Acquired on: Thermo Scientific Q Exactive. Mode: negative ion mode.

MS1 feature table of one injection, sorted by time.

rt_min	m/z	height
12.65	105.955	7.4e4
12.65	97.000	6.7e4
12.66	179.038	2.6e5
12.66	223.020	1.6e5
12.66	282.958	9.5e4
12.67	200.955	4.3e4
12.67	177.077	4.2e4
12.68	260.976	1.1e5
12.68	143.991	6.4e4
12.68	204.971	5.6e4
12.68	202.026	3.5e4
12.69	105.955	5.9e4
12.69	246.981	5.7e4
12.71	140.964	2.1e5
12.71	99.926	1.9e5
12.72	146.966	3.3e5
12.72	156.999	7.7e4
12.73	143.916	1.5e5
12.74	141.070	1.8e5
12.74	121.032	5.6e4
12.75	140.964	2.0e5
12.75	187.061	5.2e4
12.76	162.960	3.8e4
12.76	189.077	3.5e4
12.78	141.071	1.9e5
12.78	148.906	7.3e4
12.78	299.006	3.4e4
12.79	175.061	7.7e4
12.79	105.955	6.2e4
12.81	140.964	1.9e5
12.81	165.019	1.1e5
12.82	131.035	9.7e4
12.82	205.072	5.6e4
12.83	161.046	1.1e5
12.84	156.999	6.8e4
12.85	173.045	8.9e4
12.87	141.070	1.5e5
12.87	115.004	9.0e4
12.87	191.056	7.4e4
12.87	132.982	4.1e4
